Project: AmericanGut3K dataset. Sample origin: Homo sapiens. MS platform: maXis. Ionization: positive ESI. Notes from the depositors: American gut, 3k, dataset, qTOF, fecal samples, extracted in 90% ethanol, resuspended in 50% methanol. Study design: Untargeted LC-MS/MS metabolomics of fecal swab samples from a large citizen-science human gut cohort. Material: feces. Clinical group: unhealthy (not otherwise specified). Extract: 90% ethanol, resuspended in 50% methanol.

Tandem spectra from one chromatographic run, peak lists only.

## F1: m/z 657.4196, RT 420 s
[89.062,3]
[161.134,3]
[171.139,3]
[199.134,14]
[200.137,4]
[215.129,5]
[227.202,4]
[241.107,3]
[357.278,6]
[431.224,3]
[445.236,3]
[503.283,11]
[519.278,11]
[657.420,100]

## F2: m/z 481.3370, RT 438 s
[85.100,3]
[87.045,4]
[89.060,27]
[131.070,3]
[133.087,19]
[146.094,4]
[155.099,2]
[175.097,3]
[177.112,11]
[221.138,4]
[239.232,2]
[283.263,100]
[284.267,23]
[479.335,6]

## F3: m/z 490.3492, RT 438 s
[83.087,3]
[89.062,8]
[95.087,4]
[133.086,11]
[166.094,3]
[171.143,3]
[177.113,5]
[188.110,4]
[239.236,5]
[283.264,100]
[284.268,15]
[355.262,4]
[488.298,6]
[488.798,4]

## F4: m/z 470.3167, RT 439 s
[85.104,4]
[87.044,4]
[89.058,8]
[95.083,7]
[97.099,4]
[109.101,4]
[133.087,3]
[135.103,3]
[137.133,4]
[188.104,4]
[239.238,7]
[283.262,100]
[284.267,14]
[470.323,9]

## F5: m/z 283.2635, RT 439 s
[89.059,9]
[95.087,11]
[97.107,12]
[121.103,9]
[143.103,12]
[175.147,9]
[240.275,10]
[247.231,9]
[281.249,12]
[283.265,100]

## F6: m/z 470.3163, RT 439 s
[85.101,3]
[89.060,8]
[93.069,3]
[133.087,5]
[166.092,3]
[188.105,3]
[239.212,3]
[239.239,5]
[283.263,100]
[284.268,20]
[285.271,7]
[333.195,3]
[377.216,6]
[470.316,7]

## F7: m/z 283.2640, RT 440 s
[81.071,17]
[111.118,8]
[118.069,7]
[126.134,8]
[149.130,8]
[150.138,8]
[180.146,10]
[194.170,8]
[212.199,8]
[236.882,10]
[242.286,22]
[245.225,8]
[246.209,7]
[283.265,100]

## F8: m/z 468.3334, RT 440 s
[83.086,3]
[89.059,13]
[111.116,4]
[133.082,4]
[144.077,5]
[166.088,3]
[177.118,3]
[188.069,3]
[210.116,3]
[283.264,100]
[284.266,19]
[421.240,4]
[459.307,3]
[466.286,6]

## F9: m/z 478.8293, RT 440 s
[80.056,4]
[109.101,6]
[133.088,12]
[166.093,5]
[188.102,6]
[239.247,12]
[255.227,6]
[283.262,100]
[284.266,13]
[292.178,5]
[330.243,5]
[331.096,5]
[377.212,6]
[477.002,5]

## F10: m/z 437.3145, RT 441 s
[87.045,4]
[89.059,25]
[95.087,5]
[98.983,14]
[109.101,5]
[116.997,3]
[133.085,22]
[177.112,24]
[221.141,9]
[239.237,13]
[283.264,100]
[284.266,19]
[318.195,4]
[377.270,6]

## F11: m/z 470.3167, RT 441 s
[89.061,9]
[95.087,8]
[127.154,7]
[133.087,22]
[147.125,7]
[177.112,8]
[188.070,6]
[188.105,6]
[190.081,5]
[239.232,7]
[283.263,100]
[284.268,26]
[288.129,6]
[357.005,5]

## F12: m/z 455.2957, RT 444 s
[124.083,11]
[161.094,7]
[171.139,8]
[275.270,9]
[284.736,7]
[288.064,19]
[289.260,13]
[308.269,10]
[333.098,11]
[376.252,10]
[431.222,6]
[452.369,5]
[453.336,8]
[455.299,100]

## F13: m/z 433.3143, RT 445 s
[95.089,7]
[98.983,15]
[123.119,7]
[169.194,3]
[198.989,5]
[199.169,4]
[203.014,3]
[216.980,4]
[255.232,100]
[256.236,38]
[261.219,4]
[283.255,10]
[284.267,4]
[360.322,4]

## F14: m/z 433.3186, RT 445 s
[98.982,23]
[127.956,9]
[137.130,5]
[175.147,6]
[198.996,7]
[199.169,18]
[214.986,9]
[247.208,6]
[255.234,100]
[256.233,12]
[283.262,18]
[284.248,8]
[288.073,9]
[411.289,7]

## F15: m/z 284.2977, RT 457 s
[85.102,17]
[95.086,11]
[140.118,13]
[187.147,11]
[242.290,18]
[259.730,11]
[282.063,11]
[284.295,100]

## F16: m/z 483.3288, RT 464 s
[133.097,4]
[162.912,4]
[166.172,4]
[187.160,5]
[247.194,4]
[257.163,5]
[279.183,4]
[387.019,5]
[388.027,4]
[399.193,5]
[408.023,4]
[481.257,7]
[481.352,71]
[483.328,100]

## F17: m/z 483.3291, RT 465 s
[82.073,4]
[95.048,6]
[137.136,4]
[165.095,3]
[176.890,4]
[203.099,4]
[220.929,3]
[293.226,4]
[329.088,4]
[480.290,5]
[481.241,5]
[481.290,4]
[481.354,100]
[483.332,42]

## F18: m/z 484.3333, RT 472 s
[81.069,5]
[89.056,4]
[95.084,6]
[109.103,5]
[144.076,3]
[166.091,3]
[174.159,3]
[188.107,5]
[249.757,3]
[267.267,16]
[311.294,100]
[312.297,31]
[423.353,4]
[481.293,4]

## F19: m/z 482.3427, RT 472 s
[81.070,4]
[83.091,3]
[86.096,3]
[89.061,5]
[95.090,8]
[111.115,4]
[115.111,5]
[123.121,5]
[133.085,6]
[233.176,5]
[267.257,4]
[311.295,100]
[312.296,22]
[480.297,4]

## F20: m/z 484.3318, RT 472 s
[85.101,6]
[89.058,8]
[95.086,4]
[97.098,4]
[133.087,8]
[166.089,5]
[173.159,5]
[177.113,5]
[188.105,8]
[210.115,4]
[267.265,6]
[311.295,100]
[312.298,29]
[481.343,7]

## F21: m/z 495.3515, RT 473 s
[89.059,21]
[99.081,2]
[123.115,2]
[131.073,4]
[133.087,25]
[177.113,18]
[221.137,3]
[311.246,2]
[311.295,100]
[312.261,2]
[312.296,28]
[313.298,3]

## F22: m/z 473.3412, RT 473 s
[87.045,4]
[89.060,15]
[95.085,5]
[117.090,3]
[133.086,15]
[143.111,2]
[155.098,3]
[175.130,2]
[177.112,16]
[221.135,5]
[267.273,4]
[311.295,100]
[312.299,18]
[313.300,4]

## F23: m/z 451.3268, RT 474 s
[85.102,4]
[89.059,32]
[95.086,8]
[133.087,30]
[134.088,4]
[177.114,17]
[183.176,10]
[239.151,4]
[267.269,5]
[311.247,7]
[311.295,100]
[312.297,18]
[313.303,7]
[415.246,4]

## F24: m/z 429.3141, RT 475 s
[81.072,11]
[89.061,18]
[95.086,10]
[133.085,15]
[164.101,5]
[171.139,8]
[177.115,23]
[199.133,5]
[221.135,8]
[283.265,7]
[311.293,100]
[312.302,28]
[313.303,11]
[426.269,6]

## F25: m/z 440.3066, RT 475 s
[87.043,20]
[89.058,18]
[97.104,24]
[113.139,26]
[163.150,16]
[177.114,38]
[210.113,18]
[221.192,25]
[267.271,18]
[310.030,18]
[311.298,100]
[312.311,30]
[408.276,26]
[424.214,15]

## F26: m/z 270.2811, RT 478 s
[97.099,9]
[199.155,6]
[211.978,8]
[219.980,11]
[270.279,100]

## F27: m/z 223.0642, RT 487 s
[155.973,12]
[156.980,22]
[169.943,16]
[178.126,16]
[182.961,10]
[191.001,30]
[199.968,18]
[200.973,58]
[207.036,44]
[209.014,37]
[223.061,100]

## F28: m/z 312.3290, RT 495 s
[82.072,5]
[99.119,4]
[122.107,6]
[135.120,6]
[180.080,3]
[239.235,3]
[252.079,3]
[261.822,4]
[270.294,5]
[296.059,3]
[297.159,3]
[310.141,4]
[310.314,8]
[312.325,100]

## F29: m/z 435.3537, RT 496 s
[98.984,100]
[116.994,44]
[180.974,6]
[189.017,4]
[203.150,5]
[213.001,5]
[230.006,9]
[238.181,6]
[267.178,7]
[294.148,8]
[379.219,5]
[389.372,5]
[390.823,4]
[433.302,9]

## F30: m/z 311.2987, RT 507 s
[95.087,13]
[177.162,9]
[180.852,10]
[238.121,5]
[270.283,7]
[295.226,10]
[309.135,9]
[309.328,8]
[311.297,100]

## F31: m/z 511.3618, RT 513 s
[108.083,2]
[109.105,2]
[113.060,2]
[117.093,5]
[133.084,3]
[142.027,3]
[175.130,5]
[227.206,5]
[249.190,2]
[273.240,2]
[386.217,2]
[508.547,29]
[509.548,13]
[511.359,100]

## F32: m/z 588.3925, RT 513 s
[86.062,16]
[99.079,17]
[115.112,18]
[117.090,21]
[133.085,11]
[173.151,11]
[175.135,29]
[199.169,17]
[227.202,100]
[233.175,14]
[311.292,11]
[334.248,9]
[585.379,9]
[586.045,24]

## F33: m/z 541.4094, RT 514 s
[87.048,6]
[89.057,6]
[99.115,7]
[117.092,12]
[150.058,6]
[164.120,5]
[227.200,13]
[228.194,7]
[233.165,7]
[282.282,10]
[311.296,9]
[311.305,12]
[539.436,10]
[541.412,100]

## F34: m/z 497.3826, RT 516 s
[89.058,4]
[98.985,13]
[99.988,4]
[123.113,4]
[139.148,5]
[241.220,4]
[258.279,4]
[267.181,7]
[338.217,3]
[439.376,4]
[494.561,7]
[495.241,5]
[495.574,12]
[497.380,100]

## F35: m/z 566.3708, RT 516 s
[98.106,6]
[124.122,6]
[149.131,7]
[227.200,20]
[228.207,8]
[255.230,12]
[265.174,6]
[265.250,12]
[266.265,7]
[282.280,30]
[283.271,16]
[310.310,9]
[549.522,7]
[566.374,100]

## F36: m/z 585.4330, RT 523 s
[87.046,9]
[101.062,10]
[117.052,19]
[117.091,22]
[118.058,7]
[175.133,15]
[200.147,7]
[291.218,6]
[304.362,7]
[346.353,6]
[440.316,6]
[558.016,28]
[583.432,16]
[585.436,100]

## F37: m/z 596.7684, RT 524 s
[86.061,32]
[87.045,46]
[117.058,27]
[117.090,100]
[144.103,23]
[175.134,45]
[227.200,59]
[233.174,58]
[234.184,36]
[309.326,25]
[310.313,52]
[311.309,24]
[347.294,23]
[594.561,28]

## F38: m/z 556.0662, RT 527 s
[81.031,42]
[115.073,9]
[117.090,100]
[118.095,19]
[137.107,16]
[175.133,32]
[186.125,42]
[204.902,9]
[227.199,21]
[244.166,33]
[291.207,15]
[331.734,12]
[553.407,57]
[554.403,19]

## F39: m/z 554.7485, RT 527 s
[81.033,22]
[117.091,100]
[137.106,18]
[157.116,12]
[175.134,58]
[186.127,35]
[195.801,19]
[227.199,50]
[228.210,11]
[233.176,58]
[234.180,12]
[244.167,24]
[429.284,18]
[487.315,17]

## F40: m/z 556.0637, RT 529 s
[81.031,20]
[108.086,14]
[117.091,100]
[146.114,19]
[157.105,14]
[175.133,54]
[186.122,30]
[204.153,15]
[227.202,27]
[228.205,13]
[233.175,34]
[291.219,18]
[553.410,15]
[554.422,19]

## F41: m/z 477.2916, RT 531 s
[85.101,4]
[98.985,100]
[100.991,2]
[116.994,7]
[117.093,3]
[267.171,20]
[268.176,2]
[291.219,2]
[365.170,4]
[383.177,2]
[421.231,6]
[435.358,14]
[436.363,5]
[474.285,3]

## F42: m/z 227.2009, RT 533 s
[85.105,6]
[158.987,5]
[166.128,6]
[184.206,15]
[185.207,9]
[219.879,7]
[227.202,100]

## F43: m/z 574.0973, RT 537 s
[81.032,37]
[99.079,20]
[115.078,27]
[117.092,100]
[118.095,30]
[146.116,15]
[175.136,26]
[186.126,39]
[203.122,15]
[233.177,56]
[255.159,19]
[291.217,36]
[367.363,13]
[572.035,13]

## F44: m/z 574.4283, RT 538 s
[81.031,61]
[99.082,16]
[101.094,14]
[115.075,24]
[117.092,69]
[175.132,100]
[186.124,36]
[204.155,35]
[215.147,41]
[233.175,44]
[244.166,44]
[273.183,15]
[331.209,29]
[572.039,21]

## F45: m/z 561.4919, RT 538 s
[87.044,5]
[279.235,6]
[280.235,3]
[281.296,14]
[282.280,89]
[283.283,10]
[299.304,9]
[309.325,12]
[310.311,100]
[311.314,7]
[327.338,15]
[515.322,2]
[559.377,6]

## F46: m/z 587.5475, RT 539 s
[81.035,11]
[95.087,11]
[195.140,10]
[208.931,10]
[255.230,13]
[304.211,8]
[323.227,10]
[413.963,14]
[475.182,13]
[529.393,9]
[540.020,8]
[558.011,21]
[585.465,10]
[587.542,100]

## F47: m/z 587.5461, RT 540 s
[87.046,11]
[101.068,8]
[103.080,6]
[117.090,15]
[136.124,8]
[175.133,9]
[185.130,6]
[229.204,7]
[255.234,9]
[282.953,8]
[558.026,18]
[585.397,10]
[585.466,14]
[587.548,100]

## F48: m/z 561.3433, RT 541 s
[124.089,5]
[255.235,4]
[281.296,9]
[282.279,98]
[283.282,4]
[299.308,13]
[309.327,14]
[310.311,100]
[311.315,8]
[327.339,17]
[559.383,12]

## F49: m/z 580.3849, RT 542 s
[81.031,6]
[115.079,6]
[117.089,8]
[211.203,6]
[227.199,15]
[255.232,11]
[279.230,8]
[283.269,7]
[297.262,5]
[299.258,6]
[324.282,6]
[563.564,7]
[578.415,14]
[580.391,100]

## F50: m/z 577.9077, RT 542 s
[81.032,36]
[117.091,100]
[175.131,22]
[176.137,22]
[186.124,50]
[233.174,41]
[244.170,52]
[255.235,23]
[282.277,22]
[324.292,20]
[389.249,29]
[575.406,21]
[576.398,33]
[577.908,36]

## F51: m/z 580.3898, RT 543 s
[117.095,11]
[121.090,9]
[215.148,17]
[255.237,17]
[256.233,17]
[277.216,13]
[282.279,27]
[310.313,21]
[324.241,11]
[393.364,10]
[395.069,9]
[409.266,10]
[578.385,14]
[580.394,100]

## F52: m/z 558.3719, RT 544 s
[87.045,53]
[124.084,52]
[141.093,17]
[186.119,15]
[227.206,41]
[255.225,16]
[264.304,18]
[269.270,20]
[284.271,19]
[311.301,23]
[555.424,20]
[556.373,18]
[556.442,23]
[558.372,100]

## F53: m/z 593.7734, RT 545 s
[81.031,23]
[85.101,10]
[91.059,10]
[99.078,12]
[117.093,100]
[175.134,41]
[176.136,10]
[186.122,32]
[233.178,28]
[244.169,24]
[291.217,16]
[310.310,20]
[311.294,23]
[591.369,16]

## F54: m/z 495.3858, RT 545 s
[95.087,7]
[98.984,100]
[133.084,8]
[133.100,7]
[171.017,9]
[184.933,7]
[267.178,19]
[270.280,8]
[282.271,9]
[283.260,13]
[316.293,7]
[317.153,7]
[351.305,8]
[435.357,17]

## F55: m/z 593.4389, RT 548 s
[81.032,21]
[115.075,17]
[117.091,68]
[118.094,11]
[146.113,15]
[157.104,12]
[175.134,100]
[215.146,21]
[233.175,36]
[234.176,21]
[273.184,14]
[310.316,22]
[331.219,12]
[429.280,12]

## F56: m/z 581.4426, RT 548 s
[117.091,7]
[151.151,5]
[156.105,5]
[255.230,6]
[279.236,5]
[282.283,6]
[297.243,9]
[558.035,6]
[563.550,5]
[579.244,6]
[579.279,5]
[579.400,6]
[579.550,8]
[581.441,100]

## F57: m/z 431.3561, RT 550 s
[98.984,100]
[116.993,11]
[151.075,5]
[165.057,3]
[166.058,4]
[167.071,9]
[168.074,5]
[193.084,4]
[207.112,5]
[267.176,4]
[413.340,3]
[429.269,4]
[429.390,4]
[431.353,15]

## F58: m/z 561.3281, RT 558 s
[124.087,22]
[164.107,13]
[175.135,21]
[227.213,13]
[228.819,10]
[282.283,81]
[291.227,9]
[309.329,10]
[310.313,83]
[324.392,9]
[542.365,10]
[558.572,13]
[559.381,100]
[561.327,86]

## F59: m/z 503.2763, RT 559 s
[85.028,9]
[167.140,8]
[265.255,15]
[297.236,6]
[310.281,8]
[335.232,10]
[383.355,6]
[417.233,10]
[429.278,8]
[438.184,7]
[501.167,12]
[501.375,13]
[501.521,8]
[503.284,100]

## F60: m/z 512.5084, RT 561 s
[85.105,46]
[97.071,53]
[98.984,62]
[123.113,39]
[219.108,61]
[227.199,78]
[236.240,38]
[270.277,49]
[281.171,43]
[289.281,42]
[411.270,41]
[431.363,42]
[435.366,100]
[494.472,49]

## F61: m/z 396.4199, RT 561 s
[97.066,8]
[102.091,5]
[109.066,11]
[119.046,8]
[125.129,6]
[129.087,8]
[201.130,6]
[227.166,6]
[228.235,5]
[290.909,5]
[350.309,5]
[356.250,6]
[394.407,5]
[396.423,100]

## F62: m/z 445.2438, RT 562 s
[149.047,7]
[150.029,12]
[151.077,7]
[155.142,12]
[165.076,7]
[191.103,8]
[249.135,8]
[399.246,17]
[403.377,10]
[404.358,8]
[427.363,9]
[443.296,30]
[443.334,100]
[445.237,64]

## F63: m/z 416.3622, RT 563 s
[89.063,7]
[119.086,18]
[124.091,5]
[125.129,10]
[134.105,8]
[150.068,28]
[151.044,10]
[151.076,67]
[152.077,12]
[159.077,7]
[177.092,18]
[191.110,11]
[216.145,7]
[416.365,100]

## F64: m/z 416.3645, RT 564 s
[107.051,3]
[119.085,3]
[123.083,4]
[150.071,5]
[151.076,69]
[152.081,11]
[173.097,3]
[177.094,12]
[187.115,3]
[191.107,15]
[205.122,7]
[247.165,3]
[359.295,3]
[416.365,100]

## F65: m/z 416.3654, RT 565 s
[123.080,2]
[135.080,2]
[138.066,3]
[149.096,2]
[150.069,16]
[151.075,66]
[152.081,9]
[177.091,11]
[191.106,16]
[192.111,2]
[205.121,7]
[206.127,2]
[414.304,2]
[416.365,100]

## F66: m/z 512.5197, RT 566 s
[97.105,29]
[98.985,64]
[252.265,41]
[256.262,18]
[270.277,30]
[271.290,23]
[283.260,27]
[285.176,19]
[293.346,30]
[320.324,19]
[339.865,27]
[494.493,100]
[509.428,24]
[510.410,24]

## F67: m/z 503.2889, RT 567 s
[135.114,9]
[166.933,10]
[227.084,9]
[261.148,9]
[295.191,9]
[325.145,6]
[399.234,8]
[457.274,20]
[457.420,8]
[461.416,9]
[483.352,9]
[500.375,8]
[501.343,9]
[503.286,100]

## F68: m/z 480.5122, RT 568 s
[87.046,34]
[88.051,8]
[89.063,9]
[98.985,29]
[100.987,15]
[119.086,9]
[125.100,10]
[127.149,8]
[165.186,8]
[203.130,16]
[283.174,11]
[312.306,14]
[436.391,10]
[480.517,100]

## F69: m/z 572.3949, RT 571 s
[137.126,9]
[175.131,11]
[184.185,11]
[227.201,15]
[238.257,9]
[280.009,10]
[282.739,9]
[569.402,11]
[569.911,11]
[570.348,10]
[570.417,9]
[570.460,13]
[570.550,26]
[572.392,100]

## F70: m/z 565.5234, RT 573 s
[199.180,8]
[205.149,8]
[281.297,16]
[282.279,100]
[283.284,9]
[299.309,25]
[309.324,12]
[310.310,83]
[311.314,31]
[328.348,9]
[562.364,17]
[563.338,10]
[563.383,21]
[563.548,12]

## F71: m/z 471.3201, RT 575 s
[83.084,76]
[109.102,73]
[119.085,85]
[125.134,97]
[140.078,64]
[171.140,100]
[197.115,73]
[237.184,70]
[240.271,73]
[291.220,70]
[304.297,67]
[341.681,97]
[453.239,73]
[469.069,85]

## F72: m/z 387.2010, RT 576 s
[107.965,6]
[137.137,9]
[145.947,6]
[147.119,8]
[174.138,10]
[177.123,7]
[185.171,6]
[217.200,7]
[341.195,25]
[371.224,8]
[385.259,28]
[385.295,16]
[385.350,7]
[387.198,100]

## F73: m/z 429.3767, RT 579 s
[95.084,9]
[163.110,10]
[164.085,10]
[165.092,78]
[166.094,11]
[173.093,11]
[173.139,11]
[176.081,15]
[177.094,23]
[178.093,18]
[219.139,10]
[411.362,13]
[427.305,59]
[429.376,100]

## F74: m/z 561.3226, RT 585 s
[124.087,23]
[225.074,8]
[231.122,9]
[258.928,8]
[282.276,31]
[310.309,13]
[320.306,8]
[515.290,9]
[515.323,12]
[558.394,10]
[559.383,100]
[559.509,16]
[559.570,8]
[559.725,8]

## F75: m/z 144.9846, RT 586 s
[100.131,4]
[104.049,3]
[117.982,4]
[121.966,100]
[122.970,4]
[131.961,17]
[144.984,17]

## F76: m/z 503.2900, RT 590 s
[168.080,18]
[198.081,28]
[264.262,30]
[457.280,58]
[459.318,24]
[487.280,18]
[493.241,26]
[499.356,36]
[500.177,18]
[500.469,18]
[501.310,40]
[501.349,100]
[501.501,30]

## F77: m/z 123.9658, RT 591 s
[107.088,32]
[123.965,100]

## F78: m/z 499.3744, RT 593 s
[87.046,33]
[98.985,8]
[119.086,17]
[133.025,29]
[204.127,8]
[267.171,18]
[281.134,7]
[286.986,9]
[289.149,8]
[346.129,9]
[403.186,14]
[415.235,7]
[458.344,14]
[499.370,100]

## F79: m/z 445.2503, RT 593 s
[160.117,27]
[167.183,39]
[266.995,23]
[287.097,26]
[351.227,32]
[369.220,25]
[399.236,63]
[400.277,26]
[403.933,24]
[430.652,30]
[443.311,100]

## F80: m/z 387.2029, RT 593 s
[135.114,5]
[283.152,3]
[339.354,7]
[341.192,15]
[366.983,7]
[371.201,4]
[379.836,8]
[385.199,4]
[385.255,23]
[385.349,3]
[387.198,100]

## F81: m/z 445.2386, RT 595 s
[89.065,8]
[176.029,6]
[184.070,6]
[216.068,5]
[273.171,5]
[341.192,5]
[399.235,8]
[400.793,7]
[427.357,5]
[437.747,9]
[443.297,8]
[443.326,25]
[443.535,6]
[445.240,100]

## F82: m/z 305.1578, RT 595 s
[303.061,9]
[305.156,100]

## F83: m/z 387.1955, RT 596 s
[215.075,4]
[221.137,8]
[339.339,5]
[341.195,5]
[344.994,5]
[356.165,4]
[385.215,3]
[385.261,24]
[387.199,100]

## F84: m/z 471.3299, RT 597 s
[133.087,7]
[165.135,9]
[168.184,7]
[175.952,6]
[179.140,8]
[221.042,9]
[290.162,6]
[360.886,12]
[431.406,7]
[468.251,9]
[468.408,7]
[469.309,13]
[471.329,100]

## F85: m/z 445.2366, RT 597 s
[168.081,4]
[203.104,5]
[257.184,3]
[283.164,4]
[309.130,6]
[388.251,5]
[399.241,14]
[400.232,3]
[443.262,4]
[443.296,13]
[443.332,17]
[445.240,100]

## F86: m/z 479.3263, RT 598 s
[98.866,11]
[98.983,34]
[113.060,6]
[227.197,5]
[268.164,5]
[274.888,8]
[308.819,5]
[329.146,6]
[337.705,10]
[435.371,6]
[436.995,5]
[473.963,7]
[477.432,8]
[479.327,100]

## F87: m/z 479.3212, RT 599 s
[98.984,71]
[100.988,9]
[132.988,7]
[133.089,8]
[226.216,4]
[227.197,6]
[311.138,24]
[417.376,6]
[435.362,5]
[475.066,5]
[476.228,5]
[477.312,5]
[477.413,6]
[479.326,100]

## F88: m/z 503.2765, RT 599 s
[89.059,6]
[135.115,5]
[219.216,6]
[264.019,5]
[282.281,5]
[335.222,5]
[399.252,5]
[418.955,5]
[457.288,10]
[458.285,6]
[500.380,6]
[501.293,6]
[501.376,7]
[503.281,100]

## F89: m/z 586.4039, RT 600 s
[99.076,11]
[176.991,11]
[251.871,13]
[268.288,10]
[298.315,18]
[314.311,9]
[347.983,11]
[528.833,9]
[582.868,9]
[583.395,15]
[583.911,16]
[584.284,10]
[584.430,13]
[586.406,100]

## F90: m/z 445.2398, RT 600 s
[107.963,4]
[139.145,6]
[147.113,4]
[243.124,5]
[359.027,5]
[371.234,7]
[399.234,26]
[400.223,3]
[427.331,4]
[443.240,6]
[443.294,25]
[443.336,29]
[445.241,100]

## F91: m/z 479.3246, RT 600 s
[90.978,6]
[98.985,45]
[116.992,6]
[135.118,8]
[195.015,6]
[203.129,6]
[227.202,5]
[267.178,5]
[284.244,6]
[362.237,5]
[418.308,6]
[436.382,7]
[477.283,5]
[479.323,100]
